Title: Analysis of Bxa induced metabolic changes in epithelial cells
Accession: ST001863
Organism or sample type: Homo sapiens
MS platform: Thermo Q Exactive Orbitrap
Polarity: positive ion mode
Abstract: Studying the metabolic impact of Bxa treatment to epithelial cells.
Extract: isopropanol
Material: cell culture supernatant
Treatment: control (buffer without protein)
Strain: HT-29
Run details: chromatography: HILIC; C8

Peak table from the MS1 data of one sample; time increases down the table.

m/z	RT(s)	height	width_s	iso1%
480.017	467	3.4e4	3	-
232.017	467	2.7e4	9	-
548.004	467	2.7e4	3	-
390.990	467	1.2e5	3	11
333.911	467	7.8e4	3	-
372.969	467	3.5e4	4	-
401.898	467	3.4e4	3	-
532.030	467	2.5e4	3	-
417.872	467	2.2e4	3	-
469.886	467	2.2e4	5	-
394.951	467	2.1e4	4	-
335.014	468	1.2e5	4	8
548.312	468	1.2e5	3	31
510.356	468	9.1e4	3	25
249.949	468	8.4e4	4	-
628.299	468	6.8e4	3	28
464.043	468	4.8e4	3	-
458.977	468	3.5e4	4	-
685.378	468	2.6e4	3	36
532.338	468	2.5e4	3	37
612.325	468	2.2e4	3	-
466.001	468	2.2e4	2	-
307.028	468	2.0e5	3	7
356.995	468	5.9e4	5	9
233.975	468	5.1e4	4	-
88.039	468	5.0e4	3	-
450.027	468	4.5e4	2	-
188.068	468	3.9e4	7	-
324.960	468	3.8e4	3	-
385.924	468	3.4e4	6	-
392.948	468	2.9e4	3	-
378.978	468	2.5e4	6	-
687.336	468	2.5e4	3	32
518.014	468	1.9e4	3	-
317.937	468	1.5e5	4	5
293.012	468	1.5e5	3	7
232.058	468	1.5e5	3	8
308.986	468	1.1e5	3	5
375.016	468	9.4e4	4	8
291.054	468	9.3e4	4	8
448.069	468	4.1e4	3	-
434.053	468	3.9e4	3	-
359.042	468	3.4e4	4	-
443.003	468	2.3e4	5	-
444.962	468	2.1e4	4	-
319.040	469	1.4e5	6	9
277.038	469	7.7e4	3	-
361.000	469	6.7e4	3	-
376.974	469	6.2e4	3	-
341.022	469	4.1e4	6	-
345.026	469	2.5e4	3	-
420.037	469	1.9e4	2	-
282.120	469	1.6e5	3	12
301.963	469	1.3e5	5	7
196.868	469	4.1e4	4	-
320.076	469	2.8e4	3	-
418.079	469	2.0e4	3	-
299.053	469	5.0e4	7	-
298.061	469	4.9e4	6	-
180.894	469	4.6e4	4	-
164.128	469	2.5e4	5	-
245.150	469	2.4e4	3	-
285.989	470	6.2e4	5	-
558.296	470	6.2e4	3	28
218.001	470	2.5e4	5	-
369.950	470	2.0e4	6	-
307.919	470	2.0e4	3	-
661.321	470	5.7e4	3	34
546.296	470	3.8e4	4	32
691.310	470	2.9e4	4	30
677.295	470	2.8e4	3	38
542.323	470	2.0e4	3	-
428.988	470	2.0e4	4	-
675.336	470	5.9e4	4	31
520.340	470	4.8e4	4	33
123.055	470	4.6e4	4	-
645.347	470	4.3e4	3	33
508.340	470	3.5e4	4	-
150.112	471	1.1e5	8	-
255.098	471	8.9e4	4	13
618.258	471	7.2e4	4	34
510.392	471	3.6e4	3	24
266.152	471	3.5e4	9	-
164.920	471	2.1e4	7	-
172.094	471	6.9e4	6	-
659.362	471	5.7e4	4	34
104.107	471	3.9e4	3	-
437.207	471	2.1e4	9	-
241.204	471	1.7e5	3	30
194.118	471	2.7e4	9	-
310.913	471	2.3e4	4	-
152.071	472	1.5e5	21	-
226.952	472	1.2e5	4	-
602.284	472	1.9e5	4	27
158.964	472	4.3e4	5	-
300.004	472	4.0e4	16	-
90.977	472	3.7e4	7	-
727.350	472	2.2e4	4	35
378.901	472	2.2e4	4	-
629.352	472	6.3e4	2	32
